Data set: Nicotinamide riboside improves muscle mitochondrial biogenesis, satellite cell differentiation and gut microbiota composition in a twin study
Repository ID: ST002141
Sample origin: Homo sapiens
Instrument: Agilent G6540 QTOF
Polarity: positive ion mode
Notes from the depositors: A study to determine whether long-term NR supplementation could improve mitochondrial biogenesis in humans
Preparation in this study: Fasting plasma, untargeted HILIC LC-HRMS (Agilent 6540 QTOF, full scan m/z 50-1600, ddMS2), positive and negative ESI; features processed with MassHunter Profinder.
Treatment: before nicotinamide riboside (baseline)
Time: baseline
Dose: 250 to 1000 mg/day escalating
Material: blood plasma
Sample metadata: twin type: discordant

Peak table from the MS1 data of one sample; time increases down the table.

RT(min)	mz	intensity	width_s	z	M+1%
11.98	133.084	4.0e2	15	-	-
11.98	268.227	3.9e2	8	-	-
11.99	366.372	7.5e2	37	-	-
11.99	172.133	5.5e2	23	-	-
11.99	290.283	4.7e2	12	-	-
11.99	484.386	4.6e2	4	-	-
11.99	484.412	4.4e2	8	-	-
12.00	234.096	7.2e2	9	-	-
12.00	396.331	5.7e2	18	-	-
12.00	128.107	5.2e2	13	-	-
12.00	121.087	4.9e2	4	-	-
12.00	223.216	4.9e2	13	-	-
12.00	528.435	4.9e2	5	-	-
12.00	252.125	3.8e2	5	-	-
12.01	283.177	7.1e2	15	-	-
12.01	378.843	4.4e2	5	-	-
12.01	107.070	3.7e2	9	-	-
12.02	214.182	7.6e2	16	-	-
12.02	381.341	7.6e2	10	-	-
12.02	337.326	6.9e2	15	-	-
12.02	239.081	6.6e2	6	-	-
12.02	243.134	5.7e2	30	-	-
12.02	145.077	5.4e2	4	-	-
12.02	334.313	5.3e2	3	-	-
12.02	352.320	4.7e2	3	-	-
12.02	376.847	4.5e2	9	-	-
12.03	128.117	6.0e2	4	-	-
12.03	202.143	5.2e2	9	-	-
12.03	184.147	4.2e2	4	-	-
12.03	174.127	3.9e2	4	-	-
12.04	328.916	4.6e2	12	-	-
12.05	118.123	5.4e2	7	-	-
12.05	298.311	4.5e2	5	-	-
12.05	547.404	3.6e2	12	-	-
12.06	209.163	5.3e2	7	-	-
12.06	224.127	5.1e2	12	-	-
12.06	186.930	5.0e2	13	-	-
12.06	279.165	4.5e2	5	-	-
12.06	256.228	4.2e2	18	-	-
12.06	593.600	3.7e2	4	-	-
12.08	213.145	5.9e2	3	-	-
12.08	453.344	5.8e2	17	-	-
12.08	141.101	5.4e2	9	-	-
12.08	454.858	4.5e2	10	-	-
12.08	407.337	3.8e2	6	-	-
12.09	199.182	6.9e2	8	-	-
12.09	508.579	5.8e2	12	-	-
12.09	396.901	5.1e2	7	-	-
12.09	123.056	4.8e2	4	-	-
12.09	340.263	3.7e2	7	-	-
12.09	201.990	3.7e2	8	-	-
12.09	240.201	3.6e2	6	-	-
12.09	294.249	3.6e2	8	-	-
12.10	356.076	5.7e2	9	-	-
12.10	440.378	5.6e2	12	-	-
12.10	149.024	5.6e2	5	-	-
12.10	209.160	5.1e2	5	-	-
12.10	228.230	4.5e2	11	-	-
12.10	309.227	4.4e2	5	-	-
12.11	110.060	4.9e2	8	-	-
12.11	272.256	4.6e2	2	-	-
12.11	392.285	4.4e2	12	-	-
12.12	243.207	7.5e2	13	-	-
12.12	230.176	6.2e2	8	-	-
12.12	280.240	5.6e2	11	-	-
12.12	300.288	5.2e2	10	-	-
12.12	388.253	4.0e2	9	-	-
12.13	138.102	4.6e2	7	-	-
12.13	542.425	4.2e2	7	-	-
12.13	111.055	4.2e2	10	-	-
12.13	388.873	3.9e2	9	-	-
12.14	688.518	6.9e2	78	-	-
12.14	252.204	5.6e2	8	-	-
12.14	498.400	3.9e2	4	-	-
12.15	242.220	6.4e2	9	-	-
12.15	223.990	5.0e2	11	-	-
12.15	283.280	4.8e2	10	-	-
12.15	369.348	4.2e2	2	-	-
12.15	616.476	3.8e2	4	-	-
12.16	213.144	7.5e2	14	-	-
12.16	172.098	6.0e2	15	-	-
12.16	251.155	4.8e2	13	-	-
12.16	209.199	3.8e2	13	-	-
12.17	432.282	6.0e2	18	-	-
12.17	364.306	5.4e2	6	-	-
12.17	170.130	4.2e2	7	-	-
12.18	126.056	5.6e2	6	-	-
12.18	133.077	5.1e2	13	-	-
12.18	366.324	4.9e2	5	-	-
12.18	703.539	4.2e2	12	-	-
12.18	198.186	4.0e2	8	-	-
12.18	163.130	3.6e2	4	-	-
12.19	528.430	6.4e2	10	-	-
12.20	139.049	5.5e2	4	-	-
12.20	152.115	5.5e2	10	-	-
12.20	326.341	4.7e2	13	-	-
12.21	197.127	4.6e2	4	-	-
12.21	178.122	4.2e2	6	-	-
12.21	294.205	4.1e2	4	-	-
12.21	240.154	4.1e2	3	-	-
12.22	349.293	6.1e2	15	-	-
12.22	171.149	5.5e2	19	-	-
12.22	484.408	4.8e2	7	-	-
12.22	226.123	4.6e2	5	-	-
12.22	392.290	4.5e2	7	-	-
12.22	408.331	3.8e2	6	-	-
12.23	224.131	7.8e2	11	-	-
12.23	484.393	5.2e2	4	-	-
12.23	508.576	3.9e2	7	-	-
12.24	396.357	5.7e2	6	-	-
12.24	440.374	5.3e2	10	-	-
12.24	406.203	4.6e2	22	-	-
12.24	144.138	3.8e2	11	-	-
12.25	370.904	6.9e2	32	-	-
12.25	89.060	5.1e2	17	-	-
12.25	184.987	4.4e2	14	-	-
12.26	223.216	5.3e2	12	-	-
12.27	157.170	5.2e2	26	-	-
12.27	196.128	3.9e2	4	-	-
12.28	372.348	5.8e2	9	-	-
12.28	347.316	5.7e2	15	-	-
12.28	383.398	5.5e2	19	-	-
12.28	392.343	4.2e2	24	-	-
12.29	209.200	3.7e2	5	-	-
12.30	298.311	7.1e2	3	-	-
12.30	396.332	5.7e2	5	-	-
12.30	131.081	4.5e2	5	-	-
12.30	133.084	4.0e2	4	-	-
12.30	184.984	3.8e2	4	-	-
12.30	563.463	3.7e2	6	-	-
12.31	224.128	6.0e2	10	-	-
12.31	297.241	5.2e2	15	-	-
12.31	680.513	5.0e2	12	-	-
12.31	536.613	3.8e2	23	-	-
12.31	302.304	3.6e2	4	-	-
12.32	185.165	7.7e2	5	-	-
12.32	155.127	6.7e2	21	-	-
12.32	270.316	5.4e2	7	-	-
12.32	142.123	5.3e2	18	-	-
12.32	230.174	5.0e2	6	-	-
12.32	132.065	4.4e2	6	-	-
12.32	208.169	4.0e2	3	-	-
12.32	133.075	4.0e2	3	-	-
12.33	272.258	5.1e2	8	-	-
12.33	115.087	4.5e2	7	-	-
12.34	244.265	6.5e2	4	-	-
12.34	228.230	6.2e2	7	-	-
12.34	309.227	4.9e2	10	-	-
12.34	169.133	4.7e2	7	-	-
12.35	541.455	6.0e2	4	-	-
12.35	300.289	5.3e2	9	-	-
12.35	141.103	5.2e2	8	-	-
12.35	305.272	5.1e2	7	-	-
12.35	121.088	4.9e2	20	-	-
12.35	128.143	4.2e2	5	-	-
12.36	298.048	4.8e2	9	-	-
12.36	407.334	4.1e2	9	-	-
12.36	466.373	3.7e2	19	-	-
12.37	498.405	6.2e2	10	-	-
12.37	163.130	5.5e2	8	-	-
12.37	689.521	4.1e2	6	-	-
12.37	125.070	4.0e2	5	-	-
12.37	392.290	4.0e2	5	-	-
12.38	234.095	4.7e2	4	-	-
12.38	252.207	4.2e2	15	-	-
12.38	419.316	3.7e2	34	-	-
12.39	169.094	4.8e2	4	-	-
12.39	388.871	4.6e2	3	-	-
12.39	438.266	4.1e2	10	-	-
12.40	410.349	5.8e2	7	-	-
12.40	240.195	5.3e2	7	-	-
12.40	228.158	4.8e2	8	-	-
12.41	305.267	3.6e2	3	-	-
12.42	209.164	7.0e2	12	-	-
12.42	484.345	5.1e2	5	-	-
12.43	202.106	3.9e2	4	-	-
12.44	283.180	4.7e2	6	-	-
12.45	363.308	7.8e2	4	-	-
